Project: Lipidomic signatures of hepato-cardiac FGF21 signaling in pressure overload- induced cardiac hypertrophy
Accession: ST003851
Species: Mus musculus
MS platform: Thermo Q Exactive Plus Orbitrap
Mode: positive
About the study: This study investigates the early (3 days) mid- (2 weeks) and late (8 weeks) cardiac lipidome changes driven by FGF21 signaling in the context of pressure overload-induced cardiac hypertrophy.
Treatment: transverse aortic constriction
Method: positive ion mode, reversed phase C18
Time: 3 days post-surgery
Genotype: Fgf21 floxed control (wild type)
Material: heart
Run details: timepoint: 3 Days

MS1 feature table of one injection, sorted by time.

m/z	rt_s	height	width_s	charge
793.500	251	9.8e4	6	1
766.481	252	2.4e5	6	1
536.489	253	7.1e5	5	1
239.225	253	1.2e5	103	-
513.843	254	2.6e5	3	-
776.581	254	8.2e4	8	1
573.900	254	8.1e4	2	-
768.497	255	1.0e5	6	1
824.520	256	1.4e5	8	1
195.123	256	1.4e5	8	-
852.554	257	1.5e6	7	1
496.472	257	2.4e5	5	1
874.536	257	9.2e4	6	1
868.585	257	7.4e4	6	1
796.549	258	1.5e5	7	1
707.594	259	1.8e6	5	1
412.807	259	2.3e5	4	-
832.512	259	1.2e5	12	1
1006.766	261	1.3e6	6	1
336.259	261	2.6e5	7	3
608.465	261	7.2e4	7	-
623.503	262	1.1e5	5	1
900.559	262	8.9e4	5	1
752.522	263	1.7e5	9	1
195.123	263	1.5e5	17	-
848.579	263	1.0e5	10	1
850.595	263	8.9e4	14	1
737.603	263	8.9e4	5	1
340.320	264	4.9e5	5	1
866.590	264	1.6e5	22	1
836.543	264	9.4e4	6	1
691.538	265	8.2e4	6	1
787.595	265	2.2e5	5	1
580.514	266	1.6e5	5	1
823.604	267	1.5e6	4	1
412.305	267	7.6e5	5	2
693.541	267	4.0e5	4	1
424.487	267	3.2e5	130	1
858.527	267	7.0e4	13	-
850.535	268	6.1e5	7	1
514.534	268	5.6e5	8	1
692.465	268	9.2e4	6	1
935.513	268	7.2e4	7	1
776.232	269	2.5e5	5	1
810.507	270	3.5e5	5	1
618.465	270	3.5e5	4	1
632.480	270	1.9e5	4	1
599.503	270	1.7e5	5	1
760.491	270	1.2e5	6	1
876.558	270	1.1e5	5	1
475.297	270	9.3e4	4	-
522.465	272	1.4e6	5	1
536.480	272	9.6e5	5	1
435.359	272	5.0e5	5	1
480.417	272	1.9e5	5	-
494.433	272	1.9e5	5	-
728.522	272	1.9e5	20	1
562.541	272	8.9e4	4	-
838.559	273	8.3e5	7	1
339.289	273	6.9e5	8	1
385.273	273	4.8e5	6	1
492.462	273	4.7e5	5	1
843.515	273	2.6e5	6	1
865.496	273	9.1e4	6	-
803.523	273	7.7e4	6	-
821.533	274	1.5e5	6	1
908.637	274	7.4e4	4	-
818.565	274	6.9e4	17	1
752.538	275	3.0e5	5	1
766.554	275	1.4e5	5	1
723.486	275	1.3e5	5	1
710.491	275	1.1e5	5	1
724.507	275	1.0e5	5	1
647.422	275	6.9e4	4	-
717.554	276	4.9e5	6	1
806.534	278	1.1e5	7	1
608.465	278	9.7e5	9	1
525.499	278	7.3e5	5	1
438.394	278	4.9e5	5	1
539.515	278	3.6e5	5	1
483.452	278	1.7e5	5	1
497.468	278	1.4e5	5	1
630.447	278	6.9e4	8	-
796.549	280	9.3e4	9	1
807.573	280	7.9e4	34	-
195.123	281	1.5e5	7	-
647.503	281	1.1e5	7	1
933.632	281	1.9e5	7	1
863.555	281	1.6e5	8	1
947.648	281	1.3e5	7	1
905.601	281	8.2e4	6	1
512.467	282	3.1e5	11	1
985.528	282	1.3e5	8	1
900.553	283	1.4e6	11	1
808.489	283	4.7e5	7	1
936.622	283	3.3e5	6	1
916.524	283	1.5e5	6	1
830.471	283	9.6e4	8	1
573.487	283	8.0e4	10	-
981.493	283	7.3e4	6	1
894.599	284	1.0e6	7	1
429.372	284	6.0e5	5	1
816.553	284	5.2e5	8	1
427.378	284	4.1e5	5	1
472.435	284	3.5e5	5	1
486.451	284	2.9e5	5	1
514.482	284	1.5e5	5	-
444.404	284	1.4e5	6	-
528.498	284	1.2e5	4	-
776.521	284	1.2e5	10	1
916.582	284	1.2e5	6	1
746.512	284	8.3e4	7	-
849.611	284	7.0e4	7	-
376.313	285	1.3e6	5	2
794.569	285	9.1e4	12	1
826.535	287	3.6e5	8	1
808.585	287	1.5e5	8	1
416.300	287	7.3e4	205	-
854.569	287	9.0e5	7	1
850.574	287	4.9e5	9	1
697.525	287	1.5e5	7	1
772.549	287	7.1e4	6	1
675.544	288	1.6e6	8	1
736.491	288	7.0e4	4	-
536.488	288	6.9e4	4	-
623.463	289	1.5e6	6	2
415.977	289	6.6e5	6	3
905.514	289	3.4e5	6	1
1245.918	289	2.9e5	6	1
707.556	289	1.7e5	6	1
378.248	289	1.1e5	137	-
928.590	289	1.0e5	4	1
927.497	289	8.5e4	5	1
862.607	289	7.9e4	10	-
623.503	290	1.3e6	6	1
790.537	290	1.2e6	7	1
883.532	290	3.5e5	6	1
360.238	290	1.2e5	204	-
942.605	290	7.9e4	4	-
782.549	291	1.1e5	4	-
836.591	292	7.8e5	6	1
830.569	292	5.1e5	9	1
881.461	292	8.6e4	8	1
762.544	293	3.4e5	10	1
816.493	293	1.9e5	8	1
868.507	293	9.6e4	9	1
885.497	293	1.7e5	8	1
599.503	293	1.6e5	7	1
788.542	293	1.4e5	9	1
860.609	296	8.3e4	4	-
434.275	296	7.0e4	162	-
678.507	297	5.1e5	10	1
812.558	298	1.5e6	8	1
430.653	298	1.3e6	6	3
1289.944	298	7.3e5	6	1
802.537	298	4.9e5	6	1
649.519	298	4.4e5	6	1
926.575	298	3.9e5	6	1
931.530	298	1.2e5	6	1
323.241	298	1.2e5	6	-
909.549	298	1.2e5	6	1
787.537	298	7.9e4	5	-
323.492	298	7.7e4	7	-
834.542	298	7.2e4	6	-
468.404	299	4.3e5	6	1
858.504	299	2.3e5	6	1
838.608	299	1.6e5	7	1
195.122	299	1.5e5	12	-
822.562	299	1.3e5	10	1
723.541	300	9.6e5	7	1
750.543	300	7.4e4	7	-
834.600	300	7.1e4	43	1
448.435	301	2.7e5	6	1
766.539	301	2.6e5	8	1
795.515	301	7.6e4	6	-
339.289	301	4.1e5	7	1
337.273	301	3.2e5	7	1
790.560	301	2.1e5	7	1
806.513	301	2.1e5	7	1
774.507	301	1.5e5	5	1
892.525	301	1.3e5	6	1
773.534	301	1.2e5	7	-
912.622	302	4.3e5	7	1
705.554	302	4.0e5	6	1
870.599	302	2.8e5	6	1
808.511	302	2.7e5	13	1
876.530	302	1.0e5	6	-
718.480	302	7.5e4	20	-
712.527	303	1.0e5	9	-
762.507	304	6.4e5	7	1
812.521	304	4.8e5	6	1
719.569	304	8.1e4	7	-
911.512	305	1.5e5	13	1
195.122	306	1.9e5	7	-
894.521	306	1.1e5	14	1
796.550	306	7.1e4	9	-
814.572	306	1.1e6	11	1
907.476	306	1.6e5	9	1
906.477	306	8.3e4	8	-
842.508	307	3.5e5	12	1
513.842	307	3.1e5	3	-
937.662	307	1.4e5	10	1
827.034	307	9.8e4	8	-
498.414	307	9.6e4	5	-
808.525	307	8.0e4	4	1
862.606	308	1.9e6	9	1
833.512	308	8.0e4	5	-
748.490	308	7.8e4	5	-
876.558	309	1.1e6	7	1
880.564	309	8.2e5	7	1
859.532	309	4.9e5	6	1
728.522	309	3.0e5	8	1
848.591	309	2.1e5	9	1
938.637	309	1.6e5	7	1
876.538	309	1.6e5	4	-
300.201	309	1.3e5	271	-
918.605	309	7.9e4	4	1
864.570	310	2.7e5	8	1
881.515	310	2.6e5	7	1
758.473	310	1.5e5	5	1
788.524	310	1.2e5	8	1
786.543	311	8.7e4	8	-
886.570	311	6.8e4	5	-
737.579	311	6.8e4	4	-
553.894	311	5.6e5	14	2
872.578	311	3.0e5	6	1
776.521	311	2.1e5	4	1
1106.781	311	1.6e5	5	1
834.526	313	4.5e5	15	-
623.502	313	3.2e5	7	-
542.565	313	1.1e5	51	-
795.517	313	1.1e5	5	-
812.590	313	8.7e4	4	-
817.497	313	7.0e4	3	-
704.522	313	1.0e6	13	1
812.542	313	3.0e5	7	-
798.564	313	2.2e5	7	-
907.528	313	7.3e4	3	-
645.475	314	1.3e6	6	2
430.652	314	4.3e5	7	3
890.626	314	3.1e5	4	-
888.599	314	2.2e5	4	1
195.122	314	1.7e5	15	-
768.551	315	3.5e5	9	-
738.541	315	2.7e5	7	-
1268.334	315	2.6e5	13	-
624.506	315	1.6e5	8	-
846.595	316	6.8e5	7	1
788.556	316	5.4e5	8	-
738.507	316	3.9e5	5	-
885.543	317	7.7e5	7	1
850.039	317	3.4e5	7	-
1256.839	317	2.0e5	9	2
207.766	319	1.6e6	7	-
419.312	319	1.1e6	7	2
207.763	319	6.3e5	7	-
902.552	319	4.6e5	5	-
330.927	319	3.3e5	6	-
829.573	319	2.8e5	6	-
850.591	319	2.6e5	12	-
777.561	319	2.2e5	9	-
208.017	319	2.0e5	7	-
207.514	319	1.7e5	7	-
226.120	319	1.3e5	5	-
208.014	319	9.7e4	9	-
575.502	320	1.6e6	7	1
808.586	320	1.4e6	7	1
495.888	320	9.1e5	8	2
835.526	320	5.3e5	9	1
765.526	320	5.1e5	6	-
829.782	320	4.2e5	6	-
789.563	320	2.7e5	9	-
842.056	320	2.1e5	9	-
837.613	320	7.6e5	8	1
859.023	320	3.8e5	11	2
1265.322	320	3.0e5	7	-
743.541	320	2.3e5	5	-
572.435	320	1.8e5	11	-
1273.806	321	4.2e5	12	2
651.534	321	1.9e5	5	-
434.760	321	1.4e5	11	-
933.494	322	2.2e5	9	1
549.486	322	2.0e5	11	-
1308.804	322	2.0e5	3	-
762.542	323	1.8e6	10	1
868.521	323	5.5e5	11	1
742.535	323	2.9e5	11	-
1267.331	323	1.8e5	5	2
932.495	323	1.2e5	8	-
183.101	323	1.1e5	50	-
570.457	323	1.0e5	15	-
258.278	323	9.3e4	52	-
784.487	324	1.8e5	8	-
849.536	324	1.2e5	5	-
738.528	324	9.3e4	5	-
888.599	325	3.3e5	12	1
874.606	325	2.9e5	23	1
381.350	325	1.2e5	4	-
853.047	325	1.2e5	6	-
172.188	325	8.9e4	49	-
452.393	325	8.8e4	53	-
210.196	325	7.3e4	15	-
752.519	326	3.2e5	8	1
482.404	326	1.3e5	56	-
1303.287	326	1.1e5	7	2
1261.299	326	9.0e4	5	-
167.154	327	7.2e5	19	-
826.537	327	3.0e5	8	1
514.534	327	2.1e5	27	-
369.427	327	7.1e4	17	-
842.507	327	6.8e4	9	-
838.534	328	9.2e5	6	1
790.576	328	2.8e5	11	-
153.138	328	1.3e5	55	-
963.680	328	1.3e5	11	-
920.538	328	1.2e5	9	1
937.526	328	1.1e5	7	1
240.243	328	9.7e4	18	-
1034.796	329	7.5e5	7	1
169.170	329	7.5e5	17	-
861.546	329	4.2e5	7	1
345.603	329	3.9e5	7	3
862.603	329	1.9e5	7	1
195.122	329	1.6e5	21	-
788.589	329	1.2e5	7	-
376.232	329	7.1e4	17	-
878.573	329	1.1e6	7	1
711.541	329	3.3e5	6	1
838.603	329	1.7e5	7	1
883.530	329	1.7e5	7	1
914.574	329	1.1e5	4	1
182.190	329	7.0e4	13	-
162.076	330	2.2e5	54	-
820.528	330	1.8e5	6	1
637.518	330	1.3e5	7	1
791.543	330	1.2e5	8	-
226.180	330	9.7e4	53	-
270.315	330	9.1e4	51	-
714.542	330	8.7e4	19	-
721.585	332	6.5e5	8	1
820.585	332	6.4e5	10	-
844.505	332	1.4e5	6	1
810.526	332	1.3e5	15	1
712.490	332	1.2e5	7	1
716.521	332	9.9e4	9	-
850.605	333	9.4e5	7	1
909.631	333	4.4e5	8	1
822.527	333	3.3e5	20	1
841.591	333	1.8e5	13	-
677.433	333	7.9e4	5	-
895.617	333	7.1e4	6	-
895.478	333	6.9e4	5	-
839.553	334	8.5e5	11	1
623.503	334	6.9e5	12	1
923.647	334	2.9e5	8	1
867.584	334	2.6e5	7	1
764.540	334	2.3e5	4	1
599.503	334	2.0e5	8	1
848.578	334	2.0e5	9	1
836.587	334	2.0e5	8	1
778.555	334	1.6e5	4	1
222.112	334	1.0e5	53	-
842.564	334	7.1e4	8	-
835.602	335	6.6e5	9	1
329.004	335	9.6e4	26	-
789.562	336	8.4e5	4	-
816.554	336	5.6e5	8	1
1249.737	336	2.1e5	5	1
582.472	336	1.1e5	5	-
385.345	336	9.7e4	7	-
906.599	336	8.4e5	9	1
880.563	336	2.6e5	7	1
1227.756	336	1.8e5	7	-
880.583	338	1.7e6	8	1
882.601	338	6.2e5	8	1
840.587	338	3.3e5	13	-
896.614	338	1.8e5	6	1
389.396	338	1.2e5	53	-
810.502	339	1.8e6	11	1
692.522	339	6.0e5	7	1
766.538	339	5.2e5	7	1
776.560	339	2.9e5	12	-
758.513	339	1.7e5	5	1
885.547	339	1.0e5	9	-
846.573	339	8.4e4	7	-
735.573	339	7.0e4	7	-
842.594	339	6.9e4	11	-
647.503	340	1.4e6	7	1
875.625	340	7.8e5	7	1
889.642	340	5.9e5	7	-
625.518	340	4.8e5	7	1
194.117	340	4.0e5	57	-
647.474	340	3.4e5	5	1
902.574	340	2.5e5	7	1
391.283	340	2.0e5	56	-
415.210	340	1.9e5	50	-
798.564	340	1.7e5	9	1
826.476	340	1.4e5	7	1
703.575	340	1.2e5	5	-
694.459	340	1.1e5	7	-
